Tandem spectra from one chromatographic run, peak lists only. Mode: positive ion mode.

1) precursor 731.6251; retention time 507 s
idx	Ion m/z	Relative intensity
1	59.0619	21
2	184.0731	8
3	195.0349	16
4	537.5350	2
5	537.5761	2
6	646.5460	10
7	695.5420	2
8	714.5885	2
9	722.9412	2
10	731.6229	100

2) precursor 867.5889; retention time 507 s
idx	Ion m/z	Relative intensity
1	116.9694	5
2	184.0729	19
3	195.0360	100
4	672.5580	4
5	673.5522	5
6	782.5762	17
7	809.5950	8
8	834.6718	16
9	834.6996	5
10	864.8314	4

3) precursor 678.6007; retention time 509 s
idx	Ion m/z	Relative intensity
1	327.2896	26
2	339.2899	19
3	353.3069	9
4	365.3043	7
5	379.3210	17
6	391.3208	14
7	643.5636	100
8	660.6280	10
9	661.5741	31
10	678.5994	96

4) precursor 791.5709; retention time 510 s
idx	Ion m/z	Relative intensity
1	116.9694	6
2	184.0732	16
3	185.0747	6
4	195.0355	100
5	493.3913	6
6	606.5389	11
7	650.5132	6
8	650.5942	5
9	650.6204	6
10	733.5542	11

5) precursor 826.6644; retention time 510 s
idx	Ion m/z	Relative intensity
1	184.0737	12
2	278.2846	3
3	467.3712	4
4	493.3894	4
5	577.5222	2
6	628.6329	1
7	646.6496	5
8	685.6098	35
9	808.7014	11
10	826.6602	100

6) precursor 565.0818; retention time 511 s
idx	Ion m/z	Relative intensity
1	116.9683	3
2	195.0366	26
3	268.9507	4
4	282.2806	2
5	310.3096	2
6	310.9973	5
7	329.0061	14
8	353.0469	4
9	371.0553	100
10	565.0846	8

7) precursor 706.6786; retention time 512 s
idx	Ion m/z	Relative intensity
1	59.0630	19
2	184.0736	3
3	264.2691	2
4	607.6193	1
5	612.6006	1
6	630.6177	7
7	648.6254	1
8	671.5831	1
9	704.4296	1
10	706.6785	100

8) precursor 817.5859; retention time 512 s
idx	Ion m/z	Relative intensity
1	116.9686	5
2	134.9790	1
3	184.0736	43
4	185.0766	9
5	186.0775	3
6	195.0367	100
7	196.0394	4
8	676.6329	2
9	799.6967	2
10	817.5802	6

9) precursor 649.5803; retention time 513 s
idx	Ion m/z	Relative intensity
1	252.2676	3
2	262.2535	4
3	263.2560	3
4	264.2684	32
5	265.2719	25
6	282.2791	5
7	283.2823	5
8	601.6107	4
9	613.6082	15
10	631.6181	100

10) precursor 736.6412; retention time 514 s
idx	Ion m/z	Relative intensity
1	88.0774	18
2	184.0745	5
3	264.2692	5
4	336.1828	5
5	630.6168	6
6	631.6183	45
7	649.6339	14
8	676.4810	8
9	701.5903	5
10	736.6442	100

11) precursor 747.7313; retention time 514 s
idx	Ion m/z	Relative intensity
1	184.0739	2
2	262.2520	8
3	264.2680	16
4	349.2390	2
5	606.5513	2
6	612.6055	10
7	630.6155	100
8	648.6223	36
9	687.5208	7
10	747.7297	19

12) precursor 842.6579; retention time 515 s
idx	Ion m/z	Relative intensity
1	116.9683	6
2	134.9789	1
3	184.0734	22
4	185.0766	2
5	195.0365	100
6	630.6168	5
7	648.6257	2
8	784.5809	1
9	824.7083	1
10	839.9691	1

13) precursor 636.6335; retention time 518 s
idx	Ion m/z	Relative intensity
1	264.2666	6
2	278.2841	40
3	281.2949	11
4	282.2787	24
5	296.2950	6
6	299.3055	17
7	537.5347	100
8	600.6031	11
9	618.6163	97
10	636.6335	69

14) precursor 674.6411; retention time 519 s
idx	Ion m/z	Relative intensity
1	250.2525	2
2	262.2523	27
3	264.2678	4
4	280.2639	4
5	290.2840	10
6	292.2986	2
7	308.2937	2
8	638.6240	11
9	656.6323	100
10	674.6373	58

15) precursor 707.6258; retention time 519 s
idx	Ion m/z	Relative intensity
1	59.0630	100
2	407.3159	16
3	408.3167	22
4	409.3300	29
5	410.3326	37
6	601.5128	9
7	602.5202	56
8	631.6213	28
9	644.6317	18
10	649.6326	8

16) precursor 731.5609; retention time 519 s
idx	Ion m/z	Relative intensity
1	116.9679	6
2	184.0757	3
3	195.0361	77
4	266.2823	4
5	385.3405	3
6	537.5363	5
7	614.6220	7
8	632.6313	41
9	646.6116	3
10	731.5611	100

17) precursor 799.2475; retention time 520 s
idx	Ion m/z	Relative intensity
1	217.0184	60
2	393.0371	4
3	411.0468	100
4	587.0577	4
5	605.0751	30
6	781.0907	1
7	799.2509	9

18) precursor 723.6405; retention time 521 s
idx	Ion m/z	Relative intensity
1	264.2707	10
2	600.6002	4
3	606.6217	57
4	618.6145	43
5	623.6260	5
6	624.6269	100
7	636.6129	7
8	636.6362	11
9	665.6815	5
10	706.4938	10

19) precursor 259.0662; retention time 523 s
idx	Ion m/z	Relative intensity
1	54.9868	2
2	98.9763	12
3	157.9488	2
4	158.0106	21
5	176.0241	2
6	180.9809	4
7	181.1333	2
8	217.0159	7
9	218.0242	15
10	259.0644	100

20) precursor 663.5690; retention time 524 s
idx	Ion m/z	Relative intensity
1	250.2543	2
2	264.2680	12
3	265.2713	9
4	278.2834	10
5	279.2863	8
6	282.2826	2
7	627.6255	10
8	644.6329	2
9	645.6354	100
10	663.5671	6

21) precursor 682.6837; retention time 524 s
idx	Ion m/z	Relative intensity
1	59.0624	13
2	340.2910	7
3	382.3364	12
4	383.3317	8
5	619.6222	55
6	637.6285	10
7	647.5831	64
8	665.4621	10
9	665.5928	34
10	682.6807	100

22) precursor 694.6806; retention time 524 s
idx	Ion m/z	Relative intensity
1	59.0627	19
2	395.3151	50
3	423.3468	17
4	575.5024	11
5	579.5323	52
6	603.5300	22
7	618.6132	5
8	659.5862	15
9	677.5913	7
10	694.6755	100

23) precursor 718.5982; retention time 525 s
idx	Ion m/z	Relative intensity
1	339.2888	89
2	345.3160	14
3	419.3518	76
4	421.3658	8
5	524.6041	13
6	577.5173	10
7	601.5187	7
8	603.5361	9
9	683.5958	100
10	701.6044	93

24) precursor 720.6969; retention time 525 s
idx	Ion m/z	Relative intensity
1	59.0627	6
2	310.3113	7
3	327.3383	4
4	337.3554	5
5	338.3412	6
6	355.3682	4
7	579.5280	9
8	621.6289	100
9	685.6005	7
10	703.6112	6

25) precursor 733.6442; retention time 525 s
idx	Ion m/z	Relative intensity
1	59.0637	18
2	184.0724	67
3	185.0769	11
4	195.0365	6
5	436.3551	7
6	539.5131	5
7	592.5396	4
8	597.4760	5
9	628.5392	6
10	733.6342	100

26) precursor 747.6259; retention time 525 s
idx	Ion m/z	Relative intensity
1	59.0628	7
2	184.0739	12
3	185.0743	2
4	262.2524	21
5	280.2634	4
6	606.5516	12
7	612.5933	7
8	612.6251	7
9	630.6139	100
10	648.6278	36

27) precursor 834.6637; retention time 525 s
idx	Ion m/z	Relative intensity
1	521.4522	36
2	535.4323	21
3	545.4581	35
4	547.4724	48
5	549.4860	24
6	563.4626	46
7	575.5045	30
8	589.4835	19
9	799.6710	100
10	817.6896	18

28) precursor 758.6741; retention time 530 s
idx	Ion m/z	Relative intensity
1	184.0740	100
2	195.0370	18
3	237.0829	59
4	371.0534	8
5	522.5961	25
6	564.6109	5
7	565.0816	3
8	673.5738	3
9	673.6336	5
10	758.6738	23

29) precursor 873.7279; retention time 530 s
idx	Ion m/z	Relative intensity
1	59.0623	4
2	184.0747	2
3	195.0363	10
4	309.1337	2
5	679.6812	2
6	770.5851	1
7	838.6891	2
8	838.7303	1
9	855.7144	1
10	873.7230	100

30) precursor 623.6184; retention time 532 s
idx	Ion m/z	Relative intensity
1	59.0630	18
2	88.0771	1
3	282.2762	1
4	310.3110	1
5	327.3352	1
6	536.5754	26
7	565.5632	7
8	605.6292	1
9	621.6469	1
10	623.6179	100

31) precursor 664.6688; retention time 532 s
idx	Ion m/z	Relative intensity
1	281.2940	6
2	282.2783	11
3	299.3037	8
4	309.3260	6
5	310.3098	11
6	327.3369	8
7	565.5651	100
8	629.5483	2
9	646.6434	13
10	664.6667	52

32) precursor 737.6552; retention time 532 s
idx	Ion m/z	Relative intensity
1	59.0625	10
2	264.2626	3
3	579.5317	3
4	614.6234	2
5	620.6279	5
6	632.6319	26
7	638.6414	14
8	650.6411	13
9	702.5786	6
10	737.6509	100

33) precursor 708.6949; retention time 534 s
idx	Ion m/z	Relative intensity
1	59.0632	23
2	409.3314	55
3	437.3628	19
4	463.3762	3
5	465.3945	5
6	521.4564	5
7	575.5015	14
8	603.5317	24
9	632.6307	7
10	708.6927	100

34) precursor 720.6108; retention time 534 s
idx	Ion m/z	Relative intensity
1	184.0742	8
2	395.3169	7
3	421.3288	12
4	423.3483	20
5	579.5316	13
6	601.5172	13
7	605.5422	6
8	621.6276	12
9	703.6195	5
10	720.6157	100

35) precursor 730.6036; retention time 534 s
idx	Ion m/z	Relative intensity
1	116.9683	7
2	134.9781	1
3	184.0728	2
4	195.0363	85
5	367.3357	2
6	385.3450	1
7	536.5766	41
8	648.5640	3
9	672.6271	4
10	730.6072	100

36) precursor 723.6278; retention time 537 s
idx	Ion m/z	Relative intensity
1	59.0631	59
2	264.2653	25
3	410.3367	33
4	426.3820	32
5	632.6453	50
6	636.6445	26
7	663.4478	53
8	663.5109	27
9	706.5092	100
10	706.6246	57

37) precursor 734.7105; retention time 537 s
idx	Ion m/z	Relative intensity
1	59.0626	15
2	184.0728	67
3	435.3468	10
4	437.3625	9
5	463.3803	33
6	491.4082	36
7	519.4377	17
8	547.4698	30
9	635.6500	31
10	734.7109	100

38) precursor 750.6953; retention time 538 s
idx	Ion m/z	Relative intensity
1	59.0629	3
2	100.1132	4
3	264.2682	18
4	265.2710	11
5	282.2783	3
6	615.6218	9
7	632.6298	16
8	633.6359	100
9	650.6406	5
10	651.6456	31

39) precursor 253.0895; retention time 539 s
idx	Ion m/z	Relative intensity
1	59.0628	46
2	88.9373	3
3	114.9519	3
4	116.9685	76
5	134.9781	7
6	152.9895	4
7	192.9998	1
8	195.0360	100
9	253.0900	10

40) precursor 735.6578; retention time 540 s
idx	Ion m/z	Relative intensity
1	59.0622	86
2	184.0733	96
3	436.3524	54
4	438.3654	48
5	463.3777	59
6	464.3792	97
7	491.4062	44
8	492.4151	77
9	548.4761	100
10	636.6559	49

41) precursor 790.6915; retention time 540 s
idx	Ion m/z	Relative intensity
1	100.1134	49
2	184.0735	100
3	185.0766	14
4	186.0771	7
5	195.0361	8
6	605.5502	59
7	649.5023	13
8	649.5226	16
9	732.5493	17
10	747.4977	15

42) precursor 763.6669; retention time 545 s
idx	Ion m/z	Relative intensity
1	59.0628	10
2	184.0728	11
3	278.2848	16
4	296.2911	2
5	578.5247	3
6	628.6389	6
7	646.6453	83
8	658.6467	3
9	664.6594	21
10	763.6608	100

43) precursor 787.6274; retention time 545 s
idx	Ion m/z	Relative intensity
1	59.0627	3
2	116.9683	8
3	184.0740	63
4	185.0763	9
5	195.0356	100
6	593.5963	11
7	700.5819	3
8	785.1138	3

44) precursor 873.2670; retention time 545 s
idx	Ion m/z	Relative intensity
1	59.0624	8
2	184.0734	4
3	195.0355	9
4	561.4719	3
5	575.5059	3
6	601.4902	4
7	602.5031	2
8	838.6930	4
9	856.7098	5
10	873.2633	100

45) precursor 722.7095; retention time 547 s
idx	Ion m/z	Relative intensity
1	59.0628	6
2	423.3493	100
3	451.3790	15
4	479.4047	6
5	507.4388	4
6	535.4714	6
7	575.5046	5
8	603.5356	47
9	687.6152	7
10	722.7086	36

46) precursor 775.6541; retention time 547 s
idx	Ion m/z	Relative intensity
1	59.0630	10
2	184.0730	11
3	185.0744	2
4	262.2544	2
5	581.6366	5
6	658.6423	9
7	676.6634	5
8	757.7015	2
9	766.9767	3
10	775.6501	100

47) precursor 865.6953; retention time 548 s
idx	Ion m/z	Relative intensity
1	547.4678	7
2	548.4742	14
3	549.4843	4
4	550.4904	7
5	574.4905	5
6	575.5019	14
7	576.5054	30
8	830.7296	27
9	848.7358	7
10	865.6916	100

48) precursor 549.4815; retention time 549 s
idx	Ion m/z	Relative intensity
1	195.0368	4
2	239.2359	1
3	313.2688	1
4	354.4092	17
5	355.4118	75
6	476.4207	1
7	532.4106	1
8	549.4841	100

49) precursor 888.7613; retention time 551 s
idx	Ion m/z	Relative intensity
1	571.4700	10
2	573.4857	13
3	575.5024	30
4	589.4799	22
5	599.5004	9
6	601.5168	12
7	603.5302	16
8	617.5112	13
9	853.7253	80
10	888.7596	100

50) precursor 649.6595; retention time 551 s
idx	Ion m/z	Relative intensity
1	281.2951	5
2	282.2776	11
3	299.3029	4
4	310.3097	4
5	366.3683	5
6	393.4188	7
7	394.4041	13
8	411.4286	5
9	631.6343	7
10	649.6581	100

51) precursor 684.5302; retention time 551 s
idx	Ion m/z	Relative intensity
1	161.0956	22
2	203.1062	23
3	383.3126	21
4	411.3454	100
5	439.3764	27
6	467.4057	24
7	473.4001	31
8	529.4588	76
9	545.4569	19
10	551.4982	61

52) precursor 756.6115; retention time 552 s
idx	Ion m/z	Relative intensity
1	119.0494	3
2	184.0718	10
3	195.0361	6
4	383.3301	8
5	457.3276	57
6	562.5743	6
7	603.5297	58
8	615.5432	4
9	697.4626	5
10	756.6096	100

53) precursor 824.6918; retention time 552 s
idx	Ion m/z	Relative intensity
1	523.4728	24
2	535.4698	28
3	537.4893	26
4	549.4843	100
5	551.4570	46
6	551.4951	29
7	563.4995	41
8	577.5176	67
9	579.4962	34
10	807.6868	26

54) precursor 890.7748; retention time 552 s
idx	Ion m/z	Relative intensity
1	573.4866	38
2	575.5013	44
3	577.5154	5
4	599.5032	4
5	601.5170	44
6	603.5326	11
7	837.7264	9
8	855.7407	100
9	873.7488	11
10	890.7746	75

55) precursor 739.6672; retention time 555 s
idx	Ion m/z	Relative intensity
1	59.0629	19
2	466.3945	12
3	467.3952	25
4	494.4279	13
5	495.4332	18
6	496.4287	18
7	522.4521	16
8	550.4855	10
9	680.6217	100
10	681.6153	28

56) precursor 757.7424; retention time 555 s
idx	Ion m/z	Relative intensity
1	55.0569	1
2	83.0871	2
3	100.1129	39
4	184.0723	1
5	337.2417	3
6	338.2455	2
7	675.5852	1
8	697.5828	8
9	755.3083	1
10	757.7401	100

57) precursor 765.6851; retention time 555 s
idx	Ion m/z	Relative intensity
1	59.0630	9
2	107.9667	1
3	344.2696	2
4	522.4472	2
5	580.5322	2
6	680.6175	69
7	683.6278	5
8	703.6034	7
9	748.7165	5
10	765.6801	100

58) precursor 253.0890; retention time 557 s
idx	Ion m/z	Relative intensity
1	59.0633	46
2	88.9368	3
3	114.9527	3
4	116.9684	78
5	134.9784	6
6	152.9890	3
7	195.0363	100
8	253.0894	10

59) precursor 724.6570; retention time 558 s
idx	Ion m/z	Relative intensity
1	425.3747	14
2	453.3926	17
3	479.4086	17
4	481.4244	14
5	493.4219	26
6	507.4384	17
7	521.4539	12
8	689.6319	29
9	707.6274	9
10	724.6469	100

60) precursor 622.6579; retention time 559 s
idx	Ion m/z	Relative intensity
1	59.0631	14
2	284.2950	1
3	338.3570	1
4	354.4084	2
5	371.0574	1
6	564.6052	61
7	604.6085	1
8	604.6393	2
9	620.6384	1
10	622.6550	100

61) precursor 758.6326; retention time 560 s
idx	Ion m/z	Relative intensity
1	100.1136	24
2	101.1160	4
3	116.9689	7
4	134.9814	2
5	184.0732	31
6	195.0367	100
7	371.0440	1
8	371.0615	3
9	564.6050	70
10	698.5931	5

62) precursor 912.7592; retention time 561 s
idx	Ion m/z	Relative intensity
1	575.5007	11
2	577.5188	6
3	589.4830	11
4	591.4965	5
5	601.5175	8
6	613.4818	10
7	641.5128	5
8	877.7231	29
9	895.7338	21
10	912.7578	100

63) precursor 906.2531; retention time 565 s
idx	Ion m/z	Relative intensity
1	59.0629	3
2	221.0845	3
3	281.0504	4
4	341.0170	5
5	355.0700	12
6	429.0881	18
7	589.5168	2
8	603.5323	3
9	870.7566	4
10	906.2567	100

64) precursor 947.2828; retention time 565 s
idx	Ion m/z	Relative intensity
1	59.0629	6
2	100.1129	4
3	354.4070	2
4	603.5308	1
5	641.5132	1
6	753.6343	1
7	911.7799	1
8	912.7546	1
9	943.7784	1
10	947.2824	100

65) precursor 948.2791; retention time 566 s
idx	Ion m/z	Relative intensity
1	59.0631	4
2	100.1133	4
3	354.4107	2
4	355.4160	1
5	577.5182	1
6	604.5573	1
7	641.4910	1
8	754.6348	1
9	896.7493	1
10	948.2853	100

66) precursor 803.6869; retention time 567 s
idx	Ion m/z	Relative intensity
1	59.0628	13
2	184.0742	2
3	535.4915	1
4	608.6603	1
5	608.6768	1
6	609.6696	17
7	718.6054	1
8	750.4785	1
9	785.7526	2
10	803.6825	100

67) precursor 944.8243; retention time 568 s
idx	Ion m/z	Relative intensity
1	100.1125	2
2	195.0350	1
3	601.5138	2
4	603.5256	5
5	604.5407	1
6	627.5294	4
7	629.5489	2
8	909.7781	24
9	927.7764	2
10	944.8132	100

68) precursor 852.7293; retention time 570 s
idx	Ion m/z	Relative intensity
1	537.4871	14
2	551.5026	17
3	553.4427	15
4	563.5043	29
5	565.5111	19
6	577.5162	100
7	579.4916	63
8	591.5344	8
9	607.5282	9
10	835.7223	23

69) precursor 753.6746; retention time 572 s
idx	Ion m/z	Relative intensity
1	59.0622	78
2	348.3167	56
3	404.3849	58
4	480.4124	60
5	482.4229	52
6	508.4442	78
7	510.4546	56
8	521.4548	69
9	522.4456	100
10	536.4685	64

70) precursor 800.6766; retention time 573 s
idx	Ion m/z	Relative intensity
1	491.4058	4
2	531.4420	13
3	533.4561	4
4	545.4557	6
5	559.4714	4
6	606.6501	74
7	782.7349	15
8	783.6486	4
9	783.6790	4
10	800.6719	100

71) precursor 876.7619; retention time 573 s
idx	Ion m/z	Relative intensity
1	575.4973	5
2	577.4854	29
3	589.5151	12
4	591.5018	9
5	603.5264	16
6	605.5168	5
7	777.7477	8
8	841.7224	6
9	859.7328	10
10	876.7558	100

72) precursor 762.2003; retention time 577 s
idx	Ion m/z	Relative intensity
1	86.0944	4
2	184.0729	100
3	185.0754	22
4	491.4165	11
5	493.4330	30
6	519.4363	5
7	568.1086	8
8	577.5184	13
9	731.5840	15
10	762.2007	21

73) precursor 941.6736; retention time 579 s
idx	Ion m/z	Relative intensity
1	116.9674	5
2	195.0356	100
3	578.5267	5
4	603.5355	6
5	604.5330	9
6	618.5136	5
7	642.5148	11
8	906.7659	11
9	924.7679	19
10	941.6831	45

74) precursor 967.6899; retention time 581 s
idx	Ion m/z	Relative intensity
1	116.9689	6
2	195.0365	100
3	603.5350	7
4	604.5347	3
5	622.4918	2
6	668.5269	2
7	795.6426	1
8	932.7773	3
9	950.7870	4
10	967.6949	75

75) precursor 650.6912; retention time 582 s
idx	Ion m/z	Relative intensity
1	59.0628	14
2	195.0361	3
3	196.0415	2
4	264.2679	1
5	455.5023	1
6	456.5027	3
7	480.5490	3
8	592.6396	53
9	632.6328	5
10	650.6888	100

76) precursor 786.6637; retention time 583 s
idx	Ion m/z	Relative intensity
1	116.9676	5
2	184.0731	100
3	195.0358	70
4	592.6323	50
5	784.1197	3

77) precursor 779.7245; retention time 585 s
idx	Ion m/z	Relative intensity
1	480.4123	21
2	494.4281	20
3	507.4402	57
4	508.4438	100
5	520.4434	27
6	522.4592	35
7	534.4586	30
8	535.4717	23
9	536.4747	50
10	548.4738	33

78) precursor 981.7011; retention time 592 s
idx	Ion m/z	Relative intensity
1	116.9686	4
2	195.0362	100
3	635.5022	8
4	636.5075	17
5	787.6022	18
6	797.6644	6
7	823.6733	8
8	899.6953	8
9	964.7283	4
10	981.6954	67

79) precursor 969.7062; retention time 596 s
idx	Ion m/z	Relative intensity
1	116.9686	5
2	195.0363	100
3	621.4852	3
4	622.4894	6
5	623.5034	9
6	624.5040	15
7	647.5007	2
8	648.5060	4
9	672.5051	2
10	952.7434	6

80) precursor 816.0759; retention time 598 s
idx	Ion m/z	Relative intensity
1	184.0737	91
2	195.0367	27
3	509.4474	21
4	519.4508	12
5	545.4551	20
6	547.4706	100
7	549.4812	45
8	573.4950	26
9	604.0515	21
10	621.6710	34

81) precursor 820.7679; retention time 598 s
idx	Ion m/z	Relative intensity
1	520.4433	30
2	521.4494	40
3	522.4589	40
4	523.4619	38
5	547.4693	45
6	548.4734	92
7	549.4764	100
8	575.4958	33
9	576.5060	34
10	577.5084	43

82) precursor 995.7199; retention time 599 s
idx	Ion m/z	Relative intensity
1	116.9677	5
2	195.0367	100
3	649.5160	11
4	650.5184	21
5	696.5040	2
6	978.7549	5

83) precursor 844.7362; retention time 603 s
idx	Ion m/z	Relative intensity
1	521.4522	50
2	545.4512	62
3	547.4662	96
4	549.4842	44
5	573.4817	100
6	575.4969	87
7	599.4995	31
8	601.5140	48
9	827.7050	41
10	844.7284	57

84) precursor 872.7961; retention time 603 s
idx	Ion m/z	Relative intensity
1	548.4734	19
2	549.4758	19
3	573.4823	54
4	574.4883	78
5	575.4928	100
6	577.5059	19
7	600.5045	46
8	601.5102	70
9	603.5232	20
10	855.7311	66

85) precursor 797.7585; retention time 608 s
idx	Ion m/z	Relative intensity
1	496.4418	16
2	497.4432	26
3	522.4568	46
4	523.4626	84
5	524.4684	100
6	525.4771	76
7	526.4789	56
8	550.4879	40
9	551.4921	77
10	552.4952	76

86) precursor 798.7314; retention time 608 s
idx	Ion m/z	Relative intensity
1	522.4605	6
2	523.4619	13
3	524.4664	19
4	525.4683	24
5	526.4774	15
6	527.4818	8
7	551.4927	10
8	552.4939	17
9	553.4978	12
10	798.7298	100

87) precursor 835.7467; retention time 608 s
idx	Ion m/z	Relative intensity
1	59.0629	10
2	536.4681	5
3	547.4640	5
4	549.4791	6
5	563.4951	7
6	564.4999	10
7	575.4951	7
8	576.4998	5
9	577.5124	5
10	835.7441	100

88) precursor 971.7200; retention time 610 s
idx	Ion m/z	Relative intensity
1	195.0350	100
2	623.5013	13
3	624.4999	17
4	625.5138	24
5	626.5170	42
6	648.5024	9
7	649.5148	7
8	650.5208	14
9	698.5190	6
10	954.7568	13

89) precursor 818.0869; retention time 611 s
idx	Ion m/z	Relative intensity
1	495.4474	38
2	509.4512	100
3	519.4305	21
4	523.4583	20
5	523.4787	60
6	537.4882	87
7	547.4686	28
8	549.4761	42
9	549.5096	26
10	551.5027	67

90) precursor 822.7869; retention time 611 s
idx	Ion m/z	Relative intensity
1	522.4588	42
2	523.4622	44
3	524.4743	17
4	548.4740	47
5	549.4800	75
6	550.4882	97
7	551.4911	100
8	576.5052	33
9	577.5089	44
10	579.5236	21

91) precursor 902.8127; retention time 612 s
idx	Ion m/z	Relative intensity
1	83.0869	2
2	100.1137	21
3	598.4933	1
4	603.5362	1
5	619.4707	1
6	620.4566	1
7	622.5004	1
8	648.5098	1
9	899.8915	1
10	902.8035	100

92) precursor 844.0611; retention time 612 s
idx	Ion m/z	Relative intensity
1	184.0772	25
2	195.0326	21
3	521.4543	63
4	545.4518	41
5	547.4744	100
6	573.4801	24
7	573.5028	30
8	575.4998	100
9	601.5223	20
10	827.6940	24

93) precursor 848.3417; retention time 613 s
idx	Ion m/z	Relative intensity
1	547.4698	30
2	548.4730	62
3	549.4801	43
4	550.4882	46
5	551.4922	18
6	574.4893	21
7	575.4999	53
8	576.5037	100
9	577.5076	47
10	604.5358	15

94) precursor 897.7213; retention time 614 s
idx	Ion m/z	Relative intensity
1	549.4863	35
2	550.4887	54
3	573.4858	52
4	574.4894	85
5	575.5012	55
6	576.5042	100
7	598.4891	42
8	600.5044	51
9	626.5203	58
10	880.7432	79

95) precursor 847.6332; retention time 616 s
idx	Ion m/z	Relative intensity
1	547.4682	57
2	548.4709	75
3	549.4828	60
4	550.4858	78
5	573.4842	34
6	574.4869	56
7	575.4980	76
8	576.5003	100
9	578.5177	48
10	604.5340	46

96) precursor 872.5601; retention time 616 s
idx	Ion m/z	Relative intensity
1	263.2366	14
2	339.2880	21
3	547.4685	24
4	549.4840	27
5	573.4810	84
6	575.4961	100
7	599.4990	27
8	601.5116	89
9	603.5276	50
10	855.7357	51

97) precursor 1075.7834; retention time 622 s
idx	Ion m/z	Relative intensity
1	116.9669	5
2	195.0354	100
3	627.5353	1
4	629.5508	3
5	849.7510	1
6	855.6922	2
7	880.7513	4
8	881.6967	1
9	881.7421	11
10	1075.7739	96

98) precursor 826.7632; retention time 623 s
idx	Ion m/z	Relative intensity
1	525.4772	8
2	526.4801	8
3	550.4876	7
4	551.4914	21
5	552.4944	28
6	553.5014	23
7	554.5087	13
8	555.5151	9
9	580.5272	7
10	826.7626	100

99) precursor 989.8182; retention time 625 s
idx	Ion m/z	Relative intensity
1	195.0349	6
2	549.4865	5
3	575.5038	6
4	577.5170	6
5	869.6844	5
6	904.7269	4
7	929.7042	100
8	929.7678	5
9	930.6899	10
10	989.8289	77

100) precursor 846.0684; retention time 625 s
idx	Ion m/z	Relative intensity
1	547.4539	35
2	547.4703	41
3	550.5068	34
4	563.4855	69
5	573.4798	89
6	574.4969	60
7	575.5026	100
8	577.4988	36
9	577.5194	66
10	603.5268	36

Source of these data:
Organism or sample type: Homo sapiens
Run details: strain: Huh-7; method: positive mode QTOF; material: cultured liver cells
Dataset: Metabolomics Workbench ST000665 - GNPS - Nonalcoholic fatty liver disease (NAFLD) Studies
